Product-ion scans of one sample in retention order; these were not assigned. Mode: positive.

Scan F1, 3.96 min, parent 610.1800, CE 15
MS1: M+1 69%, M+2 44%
610.1763 = 7; 560.4274 = 5; 415.0250 = 5; 402.9806 = 5; 401.9742 = 6; 400.9918 = 10; 400.9818 = 16; 385.9528 = 5; 357.0668 = 17; 356.0700 = 34; 355.0697 = 100; 327.9605 = 6; 326.9600 = 6; 283.0487 = 5; 282.0531 = 13; 281.0498 = 55; 268.9933 = 9; 267.9981 = 12; 267.0141 = 6; 267.0029 = 17; 266.9973 = 45; 266.0226 = 5; 265.0206 = 8; 223.0825 = 5; 221.0830 = 29; 207.0315 = 7; 149.0455 = 4; 147.0660 = 10

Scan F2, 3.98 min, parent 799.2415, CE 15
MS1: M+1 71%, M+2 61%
789.9324 = 67; 770.5681 = 45; 768.2473 = 63; 765.3067 = 55; 757.2838 = 47; 755.3432 = 43; 738.8348 = 40; 715.4572 = 57; 697.4649 = 43; 661.5598 = 50; 648.4625 = 47; 623.0045 = 48; 597.7335 = 69; 551.0912 = 67; 523.3932 = 41; 516.9728 = 45; 504.0865 = 43; 502.1772 = 100; 440.6506 = 47; 395.0442 = 44; 394.7107 = 49; 361.6788 = 40; 349.4090 = 54; 330.8919 = 52; 303.1111 = 53; 232.7992 = 42; 221.0811 = 40; 116.8733 = 42

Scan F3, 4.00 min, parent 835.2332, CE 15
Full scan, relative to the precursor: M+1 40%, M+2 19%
835.2346 = 50; 579.1143 = 10; 537.4886 = 11; 505.0989 = 15; 431.1011 = 10; 431.0824 = 16; 417.0380 = 14; 415.0395 = 9; 358.0645 = 30; 357.0658 = 71; 356.0705 = 78; 355.0681 = 84; 343.0127 = 18; 342.0186 = 14; 341.0213 = 12; 328.9656 = 12; 328.9586 = 11; 283.0469 = 44; 283.0410 = 12; 282.0512 = 33; 281.0502 = 100; 268.9953 = 30; 266.9963 = 12; 222.0854 = 11; 221.0829 = 58; 207.0315 = 26; 149.0463 = 15; 147.0659 = 30

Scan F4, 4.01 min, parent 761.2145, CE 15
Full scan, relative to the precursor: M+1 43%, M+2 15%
761.2120 = 22; 505.1036 = 46; 503.1069 = 11; 433.0712 = 12; 431.0805 = 17; 429.0841 = 15; 417.0385 = 18; 416.0357 = 14; 356.0680 = 12; 355.0675 = 23; 343.0139 = 72; 341.0175 = 43; 329.9550 = 14; 328.9601 = 15; 284.0503 = 17; 283.0487 = 66; 283.0409 = 13; 282.0484 = 61; 281.0499 = 100; 267.0026 = 13; 224.0819 = 12; 223.0825 = 14; 222.0856 = 23; 221.0826 = 47; 209.0278 = 13; 208.0331 = 12; 148.0667 = 17; 147.0654 = 34

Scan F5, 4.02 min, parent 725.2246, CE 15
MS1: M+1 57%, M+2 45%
723.3145 = 80; 708.3019 = 34; 686.4593 = 46; 685.4173 = 44; 657.9937 = 47; 645.6008 = 74; 627.2941 = 38; 622.9826 = 51; 611.3163 = 34; 608.5261 = 53; 565.0924 = 55; 534.9634 = 58; 472.6910 = 45; 468.9734 = 71; 468.3746 = 67; 462.3357 = 41; 430.0899 = 38; 373.7947 = 38; 369.0422 = 38; 330.0414 = 40; 324.8255 = 32; 281.0461 = 52; 266.9898 = 48; 260.7623 = 58; 221.0798 = 100; 198.9017 = 47; 176.8748 = 36; 111.0797 = 54

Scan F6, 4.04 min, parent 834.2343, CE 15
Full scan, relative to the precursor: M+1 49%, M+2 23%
834.2319 = 35; 763.3222 = 27; 417.0311 = 10; 415.0299 = 13; 400.9783 = 11; 358.0700 = 13; 357.0718 = 18; 357.0649 = 50; 356.0691 = 65; 355.0685 = 100; 343.0137 = 17; 342.0203 = 9; 341.0163 = 13; 327.9635 = 11; 326.9637 = 12; 283.0479 = 27; 282.0520 = 21; 282.0463 = 14; 281.0497 = 78; 268.9939 = 13; 267.9988 = 13; 266.9981 = 28; 223.0833 = 15; 222.0838 = 10; 221.0838 = 51; 207.0326 = 14; 149.0460 = 12; 147.0672 = 20

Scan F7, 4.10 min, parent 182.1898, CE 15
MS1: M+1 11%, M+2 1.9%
182.1911 = 17; 166.9859 = 19; 166.1446 = 100; 166.1390 = 41; 166.0668 = 12; 165.1405 = 57; 156.0676 = 19; 154.0878 = 24; 154.0727 = 21; 124.0258 = 42; 102.0466 = 26; 100.9575 = 12

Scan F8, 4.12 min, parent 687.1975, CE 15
687.1972 = 14; 434.0778 = 13; 432.0889 = 17; 432.0769 = 17; 431.0823 = 65; 430.0792 = 17; 429.0899 = 23; 358.0623 = 33; 357.0635 = 31; 356.0668 = 25; 355.0660 = 30; 343.0139 = 100; 342.0175 = 63; 341.0367 = 12; 341.0262 = 12; 341.0146 = 74; 283.0454 = 20; 281.0550 = 15; 268.9964 = 16; 266.9945 = 21; 223.0824 = 15; 222.0836 = 12; 221.0833 = 23; 209.0307 = 17; 208.0320 = 22; 207.0317 = 34; 149.0617 = 16; 149.0462 = 14

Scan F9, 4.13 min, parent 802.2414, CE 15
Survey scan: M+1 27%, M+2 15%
796.5250 = 64; 794.2712 = 61; 786.9691 = 93; 782.8433 = 60; 776.2021 = 76; 763.9532 = 81; 752.0471 = 60; 667.5175 = 60; 665.4282 = 70; 611.3227 = 94; 609.6303 = 79; 529.0110 = 87; 504.3630 = 61; 486.1761 = 76; 466.7679 = 84; 457.8773 = 63; 436.3653 = 87; 424.8795 = 60; 414.2646 = 63; 389.1902 = 64; 387.7917 = 63; 356.0699 = 59; 347.7351 = 73; 347.6779 = 64; 311.8527 = 59; 285.0255 = 69; 223.0802 = 64; 103.8709 = 100

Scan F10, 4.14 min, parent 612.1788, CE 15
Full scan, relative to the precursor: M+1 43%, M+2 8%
612.1826 = 29; 533.3357 = 11; 501.8717 = 15; 401.9895 = 22; 400.9809 = 20; 359.0613 = 12; 358.0687 = 16; 357.0723 = 23; 357.0651 = 41; 356.0695 = 100; 355.0673 = 66; 326.9743 = 11; 323.3158 = 12; 283.0511 = 15; 283.0428 = 15; 282.0490 = 26; 281.0488 = 40; 268.9987 = 76; 267.9986 = 43; 267.0002 = 59; 266.1106 = 14; 223.0822 = 19; 222.0914 = 12; 222.0847 = 17; 221.0859 = 59; 221.0795 = 14; 149.0441 = 12; 148.0663 = 18

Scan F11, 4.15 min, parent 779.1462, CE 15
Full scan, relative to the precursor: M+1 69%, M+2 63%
779.1456 = 100; 742.6367 = 4; 721.4954 = 5; 717.5737 = 6; 715.0134 = 4; 653.2190 = 7; 591.2083 = 5; 541.2650 = 7; 538.4974 = 5; 509.4472 = 9; 500.8703 = 5; 487.8913 = 5; 482.1534 = 4; 430.0928 = 5; 373.0907 = 4; 371.0995 = 5; 359.2734 = 4; 343.0181 = 5; 339.3317 = 7; 283.0474 = 4; 271.2422 = 9; 255.2346 = 6; 252.8360 = 4; 221.1333 = 4; 203.1071 = 6; 184.0757 = 4; 147.1159 = 7; 101.0627 = 5

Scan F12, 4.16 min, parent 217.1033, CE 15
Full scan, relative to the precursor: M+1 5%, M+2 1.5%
217.1001 = 67; 204.1080 = 56; 203.1396 = 79; 203.1155 = 95; 188.1398 = 49; 188.0586 = 79; 169.0696 = 79; 160.1098 = 56; 146.0672 = 82; 137.0595 = 49; 132.0571 = 51; 122.8925 = 100; 117.0687 = 74

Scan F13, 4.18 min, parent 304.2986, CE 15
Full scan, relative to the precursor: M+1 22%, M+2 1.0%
304.2966 = 100; 300.6836 = 4; 279.1457 = 6; 275.2110 = 4; 272.0742 = 5; 267.9210 = 4; 266.9965 = 9; 262.1807 = 3; 250.0993 = 6; 248.9879 = 11; 247.7282 = 3; 233.1084 = 4; 232.1360 = 4; 217.1330 = 3; 216.0965 = 4; 213.2410 = 10; 212.2367 = 67; 212.1088 = 5; 206.9972 = 5; 195.8310 = 4; 188.9272 = 3; 186.9949 = 4; 184.7792 = 4; 157.0686 = 5; 155.1582 = 4; 153.9769 = 3; 135.0793 = 4; 111.1212 = 4

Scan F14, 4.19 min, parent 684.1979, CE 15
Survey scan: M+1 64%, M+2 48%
684.2001 = 24; 431.0843 = 15; 430.0864 = 21; 429.0873 = 46; 401.9814 = 8; 400.9793 = 15; 359.0243 = 11; 357.0677 = 8; 356.0687 = 13; 355.0693 = 46; 343.0209 = 6; 343.0122 = 20; 342.0164 = 41; 341.0159 = 100; 326.9643 = 6; 325.9864 = 6; 324.9891 = 11; 324.9810 = 6; 282.0500 = 7; 281.0505 = 27; 268.0008 = 6; 266.9975 = 27; 225.0427 = 7; 222.0852 = 7; 221.0834 = 42; 207.0320 = 33; 149.0443 = 9; 147.0656 = 20

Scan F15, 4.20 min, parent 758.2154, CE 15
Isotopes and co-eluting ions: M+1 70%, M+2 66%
758.2240 = 11; 758.2101 = 14; 505.0993 = 6; 504.1008 = 11; 503.1047 = 12; 431.0826 = 4; 430.0899 = 6; 429.0911 = 9; 429.0822 = 11; 416.0349 = 5; 415.0346 = 16; 356.0695 = 5; 355.0687 = 18; 343.0167 = 8; 342.0175 = 13; 341.0151 = 44; 326.9637 = 15; 324.9868 = 6; 299.0612 = 5; 283.0490 = 14; 282.0511 = 28; 281.0500 = 100; 266.9991 = 9; 222.0834 = 5; 221.0840 = 34; 207.0320 = 18; 149.0441 = 9; 147.0654 = 18

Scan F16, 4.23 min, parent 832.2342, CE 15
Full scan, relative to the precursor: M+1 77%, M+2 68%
832.2355 = 26; 578.1256 = 3; 503.1046 = 4; 431.0872 = 5; 430.0858 = 8; 429.0844 = 12; 417.0350 = 4; 416.0367 = 6; 415.0344 = 10; 400.9823 = 13; 357.0704 = 10; 357.0611 = 8; 356.0705 = 27; 355.0685 = 100; 343.0130 = 5; 342.0156 = 7; 341.0146 = 32; 326.9655 = 5; 299.0619 = 4; 283.0486 = 6; 282.0493 = 20; 281.0494 = 62; 266.9978 = 22; 222.0867 = 9; 221.0837 = 35; 207.0311 = 15; 149.0438 = 4; 147.0656 = 14

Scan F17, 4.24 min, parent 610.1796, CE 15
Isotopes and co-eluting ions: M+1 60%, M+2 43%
610.1785 = 21; 415.0311 = 13; 401.9825 = 8; 400.9847 = 24; 400.9774 = 11; 371.1004 = 6; 358.0615 = 8; 357.0685 = 43; 356.0697 = 48; 355.0690 = 100; 342.0204 = 5; 341.0146 = 9; 326.9644 = 14; 285.0072 = 13; 283.0479 = 10; 282.0536 = 20; 281.0508 = 58; 268.9985 = 12; 268.9751 = 7; 267.9968 = 12; 267.0001 = 54; 252.9618 = 5; 250.9644 = 6; 222.0876 = 5; 221.0841 = 43; 149.0474 = 7; 148.0691 = 8; 147.0638 = 19

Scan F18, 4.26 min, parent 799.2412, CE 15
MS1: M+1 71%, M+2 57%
711.8330 = 66; 681.2106 = 48; 668.7042 = 70; 665.7758 = 57; 661.6297 = 100; 647.5220 = 49; 644.0974 = 49; 638.1577 = 86; 632.0999 = 48; 629.4091 = 68; 616.0301 = 72; 615.5316 = 47; 598.3143 = 59; 543.2579 = 58; 537.1068 = 71; 531.0022 = 59; 526.6805 = 51; 502.9430 = 57; 393.9631 = 51; 314.3663 = 59; 300.2072 = 61; 292.9801 = 49; 260.0116 = 70; 235.7463 = 57; 233.2695 = 70; 215.9174 = 50; 163.0879 = 51; 112.8978 = 58

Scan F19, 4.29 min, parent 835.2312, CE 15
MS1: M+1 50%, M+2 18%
835.2375 = 36; 613.1970 = 11; 563.4989 = 25; 402.9729 = 13; 358.0672 = 42; 357.0661 = 100; 356.0698 = 65; 355.0677 = 99; 343.0164 = 25; 342.0186 = 13; 341.0207 = 21; 328.9670 = 13; 327.9619 = 11; 326.9643 = 17; 284.0476 = 13; 283.0457 = 33; 282.0517 = 22; 282.0447 = 14; 281.0503 = 86; 268.9896 = 12; 267.9988 = 29; 267.0004 = 34; 223.0829 = 13; 223.0763 = 11; 222.0846 = 16; 221.0835 = 61; 148.0647 = 12; 147.0651 = 35

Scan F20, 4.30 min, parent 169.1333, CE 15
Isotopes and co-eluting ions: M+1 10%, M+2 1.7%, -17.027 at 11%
169.1299 = 65; 153.1389 = 100; 139.0575 = 58; 109.0771 = 88

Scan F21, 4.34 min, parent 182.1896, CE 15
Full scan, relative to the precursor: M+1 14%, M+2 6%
182.1931 = 73; 170.0692 = 25; 168.0679 = 15; 167.9146 = 12; 167.1459 = 31; 166.1475 = 100; 166.1393 = 22; 165.1370 = 90; 158.8285 = 12; 149.1077 = 12; 142.0364 = 69; 133.0157 = 17; 127.0946 = 15; 126.1102 = 22; 123.9835 = 22; 122.9802 = 16; 112.0384 = 21; 110.0726 = 23

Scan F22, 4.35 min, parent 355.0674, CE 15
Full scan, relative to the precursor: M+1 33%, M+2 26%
355.0671 = 17; 342.0146 = 85; 341.1963 = 23; 339.3433 = 17; 326.9616 = 40; 324.9857 = 30; 324.9796 = 14; 309.2920 = 14; 297.9395 = 22; 296.2181 = 14; 285.0086 = 23; 284.1821 = 16; 276.9917 = 14; 266.9978 = 100; 266.9853 = 22; 265.0150 = 15; 260.2196 = 13; 253.9485 = 23; 252.9588 = 15; 251.9691 = 18; 250.9706 = 26; 250.9638 = 27; 207.0298 = 24; 181.9584 = 14; 176.8748 = 28; 157.0898 = 18; 156.0812 = 33; 151.0641 = 21

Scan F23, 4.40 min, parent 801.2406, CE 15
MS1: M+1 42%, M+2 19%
799.2383 = 34; 782.0346 = 29; 748.4420 = 31; 746.0491 = 100; 736.4623 = 35; 723.9128 = 40; 692.6200 = 32; 671.3054 = 44; 660.2318 = 32; 614.5443 = 33; 612.2753 = 30; 596.3149 = 35; 580.9137 = 60; 571.9948 = 30; 544.2039 = 30; 518.2296 = 37; 500.8437 = 31; 480.0867 = 29; 420.9178 = 35; 409.7826 = 45; 408.3833 = 35; 363.1150 = 29; 315.3860 = 34; 278.1510 = 29; 249.0189 = 31; 214.1217 = 45; 203.9185 = 30; 135.8190 = 62

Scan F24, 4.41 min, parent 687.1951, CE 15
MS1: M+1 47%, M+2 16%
687.1970 = 36; 669.4843 = 24; 432.0797 = 31; 431.0848 = 55; 431.0725 = 24; 430.0865 = 44; 402.9766 = 16; 359.0261 = 18; 357.0671 = 52; 356.0708 = 36; 355.0661 = 20; 344.0137 = 19; 343.0218 = 54; 343.0143 = 100; 342.0174 = 71; 341.0152 = 85; 283.0489 = 23; 282.0496 = 22; 281.0477 = 18; 268.9959 = 24; 266.9958 = 36; 222.0840 = 21; 221.0818 = 75; 209.0286 = 15; 208.0323 = 30; 207.0331 = 33; 149.0430 = 19; 147.0657 = 27

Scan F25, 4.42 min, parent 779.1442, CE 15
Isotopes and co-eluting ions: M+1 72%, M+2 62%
779.1400 = 100; 770.0818 = 5; 769.5585 = 6; 765.5731 = 7; 718.1614 = 10; 697.0209 = 7; 664.2401 = 6; 631.6635 = 6; 631.6364 = 6; 613.2244 = 5; 594.6359 = 4; 580.7345 = 4; 565.8139 = 5; 539.7232 = 9; 531.8763 = 8; 523.8962 = 8; 515.2986 = 9; 509.4490 = 9; 462.9692 = 5; 445.1263 = 5; 444.7415 = 5; 369.2628 = 5; 353.2624 = 4; 342.0169 = 4; 255.2332 = 6; 229.2169 = 4; 168.0667 = 4; 118.0834 = 4

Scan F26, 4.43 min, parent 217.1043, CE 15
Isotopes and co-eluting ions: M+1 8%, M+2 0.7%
217.1007 = 45; 202.1554 = 43; 201.1298 = 36; 201.1110 = 23; 201.0442 = 37; 199.0879 = 80; 192.1778 = 100; 191.0833 = 52; 185.1108 = 46; 176.0960 = 24; 174.0913 = 17; 174.0746 = 56; 163.1297 = 30; 160.9516 = 66; 158.0936 = 40; 148.0902 = 39; 147.0901 = 98; 142.1400 = 17; 128.0665 = 53; 121.1026 = 57; 119.0846 = 27; 105.0667 = 31

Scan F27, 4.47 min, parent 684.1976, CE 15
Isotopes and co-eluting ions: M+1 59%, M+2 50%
684.1995 = 13; 684.1876 = 7; 474.9979 = 5; 452.8067 = 8; 431.0833 = 18; 430.0861 = 25; 429.0867 = 53; 400.9810 = 14; 359.0280 = 4; 357.0672 = 9; 356.0698 = 11; 355.0683 = 32; 343.0151 = 14; 342.0178 = 26; 341.0161 = 100; 325.9855 = 4; 324.9843 = 12; 282.0492 = 4; 281.0503 = 21; 267.9973 = 10; 266.9969 = 30; 223.0811 = 4; 222.0835 = 7; 221.0831 = 33; 208.0302 = 3; 207.0320 = 24; 149.0456 = 5; 147.0656 = 19

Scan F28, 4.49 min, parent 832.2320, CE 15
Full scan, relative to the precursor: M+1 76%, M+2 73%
832.2325 = 29; 503.1039 = 7; 430.0876 = 5; 429.0864 = 10; 415.0338 = 9; 401.9808 = 5; 400.9795 = 6; 357.0660 = 19; 356.0679 = 30; 355.0678 = 100; 342.0114 = 3; 341.0158 = 21; 326.9639 = 10; 299.0591 = 4; 283.0475 = 4; 282.0590 = 3; 282.0505 = 14; 281.0500 = 59; 267.9996 = 5; 266.9980 = 26; 223.0838 = 4; 222.0835 = 8; 221.0836 = 47; 208.0311 = 5; 207.0319 = 14; 149.0488 = 3; 149.0437 = 4; 147.0670 = 17

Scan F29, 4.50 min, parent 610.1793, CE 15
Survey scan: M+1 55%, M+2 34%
610.1760 = 5; 578.1230 = 4; 417.0318 = 3; 416.3398 = 3; 416.0326 = 3; 415.0349 = 6; 402.9913 = 4; 401.9795 = 6; 400.9809 = 21; 357.0630 = 14; 356.0668 = 33; 355.0670 = 100; 326.9624 = 9; 299.0601 = 3; 285.0117 = 3; 283.0470 = 3; 282.0507 = 6; 281.0505 = 35; 268.9952 = 7; 267.9963 = 10; 266.9980 = 42; 250.9672 = 3; 222.0866 = 5; 221.0846 = 22; 221.0798 = 9; 207.0365 = 3; 149.0445 = 7; 147.0654 = 19

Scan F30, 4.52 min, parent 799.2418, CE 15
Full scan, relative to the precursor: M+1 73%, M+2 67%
771.6472 = 50; 769.6108 = 58; 761.6844 = 36; 760.3854 = 53; 760.2261 = 46; 755.8755 = 45; 737.4022 = 35; 717.9742 = 35; 696.1550 = 35; 690.3058 = 59; 689.6399 = 44; 670.8484 = 72; 657.6264 = 37; 640.5417 = 34; 635.4540 = 100; 553.5152 = 44; 540.6827 = 50; 539.2094 = 62; 494.8325 = 47; 488.2684 = 40; 454.5254 = 33; 366.3708 = 34; 320.3913 = 34; 315.2965 = 34; 289.6868 = 40; 194.0828 = 34; 184.0725 = 37; 177.0334 = 37

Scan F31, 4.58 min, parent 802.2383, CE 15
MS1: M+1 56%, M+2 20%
800.3587 = 29; 799.3881 = 100; 786.3848 = 22; 784.6390 = 28; 775.6592 = 19; 743.2571 = 27; 731.0363 = 34; 690.4205 = 18; 688.5153 = 24; 686.9301 = 27; 665.5304 = 20; 665.4099 = 54; 663.4400 = 30; 616.9633 = 24; 603.3311 = 33; 585.1475 = 32; 579.3483 = 18; 568.6927 = 21; 542.8293 = 39; 405.9813 = 40; 376.3011 = 17; 335.7757 = 22; 291.2022 = 49; 281.0400 = 22; 276.1986 = 35; 266.9942 = 20; 215.9905 = 23; 112.8962 = 50

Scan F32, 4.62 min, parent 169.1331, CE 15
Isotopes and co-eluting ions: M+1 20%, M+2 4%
154.0828 = 100; 153.0262 = 34; 151.0867 = 30; 147.9466 = 69; 121.0918 = 72; 116.0497 = 33

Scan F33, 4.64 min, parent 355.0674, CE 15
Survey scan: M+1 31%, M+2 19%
341.0189 = 35; 340.1188 = 28; 339.1810 = 67; 327.9925 = 20; 327.0015 = 25; 324.9884 = 100; 324.9791 = 20; 314.1721 = 24; 298.8505 = 18; 291.8741 = 27; 285.0127 = 19; 279.9127 = 19; 268.0011 = 57; 267.9707 = 18; 266.9993 = 87; 266.9936 = 42; 253.1727 = 25; 252.9635 = 42; 250.9675 = 20; 244.0391 = 33; 242.1906 = 18; 207.0294 = 27; 205.0133 = 27; 201.0910 = 18; 200.1309 = 18; 189.1118 = 21; 181.1663 = 32; 162.0924 = 28

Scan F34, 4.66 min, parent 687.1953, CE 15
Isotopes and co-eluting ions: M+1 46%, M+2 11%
687.2037 = 24; 687.1885 = 24; 584.2267 = 23; 432.0876 = 24; 431.0818 = 77; 430.0832 = 31; 429.0890 = 13; 402.9822 = 28; 357.0720 = 20; 357.0645 = 36; 356.0691 = 14; 355.0660 = 31; 344.0114 = 31; 343.0134 = 100; 342.0155 = 54; 341.0180 = 65; 341.0077 = 14; 283.0515 = 27; 281.0496 = 19; 268.9975 = 18; 266.9965 = 18; 223.0843 = 16; 223.0790 = 23; 221.0837 = 60; 209.9041 = 11; 208.0311 = 14; 207.0323 = 31; 147.0654 = 39

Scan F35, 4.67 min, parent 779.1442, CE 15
779.1417 = 100; 753.4955 = 10; 731.7603 = 10; 723.9127 = 9; 719.4503 = 9; 673.2968 = 12; 606.4392 = 9; 561.4866 = 11; 531.8152 = 11; 523.4476 = 8; 522.9771 = 8; 461.3812 = 10; 438.1581 = 9; 409.2744 = 11; 408.9294 = 12; 387.9078 = 7; 364.2670 = 11; 342.0132 = 9; 312.3081 = 9; 299.1136 = 9; 299.0870 = 14; 230.7974 = 15; 179.9205 = 9; 171.8626 = 10; 139.9123 = 7; 114.8951 = 14; 113.0214 = 11; 109.9058 = 12

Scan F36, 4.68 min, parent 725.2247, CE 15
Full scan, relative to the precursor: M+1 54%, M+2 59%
685.4346 = 87; 682.2460 = 61; 670.2183 = 82; 641.6938 = 74; 639.2981 = 57; 600.3272 = 41; 572.4261 = 57; 545.8289 = 39; 536.0872 = 51; 528.7584 = 45; 502.1732 = 37; 485.9154 = 53; 481.4294 = 42; 451.1913 = 38; 446.0070 = 100; 400.2469 = 42; 391.1868 = 74; 367.2873 = 41; 351.2898 = 58; 345.1129 = 71; 270.9415 = 36; 221.0837 = 39; 176.8781 = 41; 160.8987 = 38; 156.9927 = 41; 153.0898 = 45; 144.8265 = 38; 133.0836 = 38

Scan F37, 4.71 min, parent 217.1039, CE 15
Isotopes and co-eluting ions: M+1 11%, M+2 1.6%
217.1063 = 63; 206.1509 = 26; 185.1067 = 63; 185.0673 = 70; 176.9839 = 28; 176.1053 = 100; 172.1101 = 39; 172.0872 = 18; 163.1284 = 18; 161.0734 = 28; 160.0765 = 41; 159.1038 = 51; 155.0839 = 45; 131.0870 = 51; 130.0658 = 26; 115.0560 = 74

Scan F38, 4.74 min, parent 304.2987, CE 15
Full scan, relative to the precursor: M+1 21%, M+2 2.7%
304.2975 = 100; 277.9883 = 4; 266.9968 = 3; 265.9547 = 8; 262.1768 = 4; 250.9673 = 3; 248.9909 = 3; 246.1313 = 4; 243.1136 = 5; 233.2016 = 4; 232.1345 = 4; 231.8484 = 7; 226.7662 = 4; 222.9364 = 4; 214.1219 = 3; 213.2434 = 7; 213.2361 = 9; 212.2384 = 28; 212.2333 = 24; 204.0099 = 4; 203.9135 = 3; 201.8118 = 3; 195.9877 = 4; 180.9447 = 3; 171.8178 = 4; 120.0872 = 3; 116.0450 = 7; 111.9206 = 4

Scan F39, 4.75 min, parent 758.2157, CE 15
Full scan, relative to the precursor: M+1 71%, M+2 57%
758.2173 = 26; 504.1042 = 16; 503.1043 = 26; 431.0841 = 5; 430.0826 = 4; 429.0864 = 21; 416.0356 = 7; 415.0348 = 18; 400.9846 = 5; 356.0655 = 4; 355.0684 = 22; 343.0182 = 7; 343.0113 = 5; 342.0153 = 17; 341.0161 = 54; 327.9653 = 7; 326.9633 = 16; 299.0607 = 4; 283.0465 = 14; 282.0508 = 29; 281.0497 = 100; 267.0034 = 4; 266.9976 = 12; 222.0814 = 9; 221.0836 = 33; 207.0323 = 25; 149.0457 = 5; 147.0655 = 23

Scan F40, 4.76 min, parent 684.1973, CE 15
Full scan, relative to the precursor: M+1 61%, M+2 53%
684.1974 = 27; 431.0902 = 10; 431.0812 = 12; 430.0872 = 27; 429.0849 = 59; 402.9788 = 5; 400.9787 = 9; 359.0260 = 5; 357.0698 = 6; 356.0665 = 12; 355.0742 = 12; 355.0663 = 32; 343.0143 = 19; 342.0161 = 32; 341.0166 = 100; 324.9888 = 5; 324.9792 = 8; 282.0511 = 9; 281.0504 = 19; 281.0447 = 7; 267.9977 = 6; 266.9986 = 24; 222.0832 = 6; 221.0831 = 47; 208.0322 = 6; 207.0320 = 40; 149.0451 = 6; 147.0656 = 13

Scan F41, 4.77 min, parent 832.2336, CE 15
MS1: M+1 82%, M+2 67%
832.2311 = 26; 431.0807 = 5; 429.0870 = 10; 416.0323 = 7; 415.0333 = 9; 400.9829 = 11; 357.0699 = 10; 357.0609 = 11; 356.0672 = 31; 355.0681 = 100; 343.0149 = 4; 342.0172 = 8; 341.0165 = 15; 327.9668 = 5; 326.9712 = 5; 326.9627 = 7; 285.0081 = 5; 283.0449 = 5; 282.0498 = 13; 281.0502 = 71; 268.9946 = 4; 267.9968 = 6; 266.9994 = 25; 223.0853 = 4; 222.0839 = 8; 221.0842 = 39; 207.0312 = 15; 147.0661 = 17

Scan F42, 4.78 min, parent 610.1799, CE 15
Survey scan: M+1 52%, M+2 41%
417.0282 = 8; 415.0388 = 7; 411.0004 = 6; 401.9817 = 11; 400.9852 = 21; 357.0625 = 10; 356.0753 = 14; 356.0667 = 26; 355.0686 = 100; 327.9609 = 5; 326.9649 = 7; 282.0536 = 9; 282.0452 = 5; 281.0513 = 69; 270.9935 = 4; 268.9931 = 11; 268.0039 = 4; 267.9952 = 8; 266.9985 = 63; 265.0201 = 7; 251.9662 = 4; 223.0807 = 5; 222.0826 = 6; 221.0831 = 41; 207.0320 = 7; 149.0442 = 5; 147.0671 = 7; 105.0689 = 5

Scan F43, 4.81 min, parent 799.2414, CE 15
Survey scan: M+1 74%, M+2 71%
774.6615 = 73; 768.9540 = 44; 758.4119 = 43; 748.0271 = 46; 741.2325 = 63; 731.7455 = 80; 714.6030 = 100; 685.9585 = 52; 680.0997 = 55; 665.2501 = 39; 658.2603 = 71; 638.0945 = 55; 632.3455 = 46; 614.6475 = 55; 570.7395 = 63; 542.1526 = 50; 526.8304 = 55; 491.3931 = 55; 478.5808 = 45; 448.3624 = 79; 410.6990 = 49; 292.0288 = 48; 246.9852 = 83; 244.0881 = 44; 238.0166 = 48; 221.0830 = 45; 159.0931 = 49; 118.0994 = 65

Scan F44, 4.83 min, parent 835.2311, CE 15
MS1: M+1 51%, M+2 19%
835.2336 = 25; 563.5018 = 15; 431.0787 = 16; 418.0352 = 24; 415.0347 = 14; 358.0694 = 18; 357.0763 = 18; 357.0651 = 93; 356.0737 = 32; 356.0667 = 66; 355.0683 = 100; 343.0119 = 20; 342.0191 = 14; 341.0182 = 21; 328.9606 = 24; 283.0463 = 45; 282.0533 = 42; 281.0494 = 86; 268.0005 = 16; 267.0152 = 14; 266.9976 = 46; 223.0812 = 14; 222.0849 = 28; 221.0829 = 55; 207.0338 = 14; 207.0282 = 13; 155.1079 = 38; 147.0633 = 22

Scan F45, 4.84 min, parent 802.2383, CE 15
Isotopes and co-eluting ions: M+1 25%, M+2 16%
792.4221 = 71; 786.4402 = 48; 786.2928 = 48; 754.2917 = 100; 747.7389 = 63; 711.4061 = 60; 668.4035 = 51; 665.4124 = 43; 663.0067 = 71; 604.5731 = 43; 577.2155 = 43; 566.9683 = 45; 563.6223 = 77; 556.7886 = 54; 503.4342 = 49; 491.3968 = 77; 489.6657 = 75; 481.1911 = 68; 445.7028 = 45; 414.8195 = 42; 327.2877 = 66; 314.3428 = 63; 311.0459 = 65; 287.1783 = 69; 284.0435 = 100; 283.2614 = 65; 160.9043 = 51; 109.1025 = 40

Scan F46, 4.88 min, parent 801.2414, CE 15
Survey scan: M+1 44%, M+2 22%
758.2162 = 95; 750.9520 = 65; 748.7712 = 64; 745.9927 = 67; 730.8506 = 67; 727.2233 = 83; 683.8726 = 95; 680.5679 = 63; 673.8260 = 63; 665.8967 = 100; 660.0118 = 98; 626.3461 = 96; 610.8713 = 77; 600.5571 = 76; 576.5969 = 65; 568.4321 = 85; 567.7026 = 63; 559.9030 = 60; 529.9702 = 70; 526.6337 = 72; 509.2981 = 66; 477.4489 = 63; 449.3946 = 79; 447.1277 = 74; 284.9519 = 88; 239.1163 = 59; 222.0739 = 59; 190.1804 = 97

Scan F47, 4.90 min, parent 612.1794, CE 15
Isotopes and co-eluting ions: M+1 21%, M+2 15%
612.1791 = 39; 591.5322 = 24; 490.0447 = 20; 402.9829 = 40; 401.9821 = 71; 359.0653 = 73; 359.0583 = 21; 358.0704 = 41; 357.0726 = 27; 357.0644 = 85; 356.0698 = 92; 355.0649 = 68; 327.9682 = 49; 326.9626 = 27; 283.0476 = 32; 282.0533 = 42; 281.0505 = 93; 268.9914 = 22; 267.9966 = 61; 266.9987 = 100; 266.0176 = 23; 223.0816 = 46; 222.0832 = 44; 221.0856 = 59; 207.0289 = 28; 181.0739 = 21; 149.0476 = 32; 147.0661 = 44

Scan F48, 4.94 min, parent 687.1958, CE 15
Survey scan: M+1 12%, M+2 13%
687.1896 = 24; 665.3841 = 15; 656.9258 = 16; 552.1484 = 21; 433.0772 = 18; 432.0927 = 19; 432.0816 = 21; 431.0824 = 85; 431.0727 = 20; 430.0901 = 61; 429.0901 = 24; 402.9787 = 18; 357.0691 = 26; 356.0721 = 16; 356.0619 = 17; 355.0684 = 28; 344.0127 = 35; 343.0151 = 100; 342.0201 = 28; 341.0161 = 95; 326.9835 = 18; 283.0502 = 30; 268.9961 = 15; 267.9970 = 21; 223.0795 = 18; 222.0822 = 19; 221.0854 = 81; 207.0305 = 16

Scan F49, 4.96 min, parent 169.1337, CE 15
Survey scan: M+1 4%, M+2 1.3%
169.1326 = 100; 156.0923 = 22; 139.8426 = 26; 137.0870 = 20; 133.1542 = 24; 131.0726 = 48; 125.0953 = 13; 120.8742 = 10; 111.0934 = 35

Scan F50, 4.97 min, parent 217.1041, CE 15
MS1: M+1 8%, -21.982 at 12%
203.1164 = 48; 201.0646 = 44; 200.1422 = 39; 188.0807 = 38; 171.0748 = 34; 162.0930 = 43; 149.0590 = 25; 137.0978 = 90; 132.1122 = 39; 128.0623 = 64; 119.0881 = 34; 115.0511 = 49; 107.0646 = 100; 103.0292 = 49; 102.0862 = 49

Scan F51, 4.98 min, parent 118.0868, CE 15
118.0880 = 100; 111.6469 = 30

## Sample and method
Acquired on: Waters SYNAPT G2-S
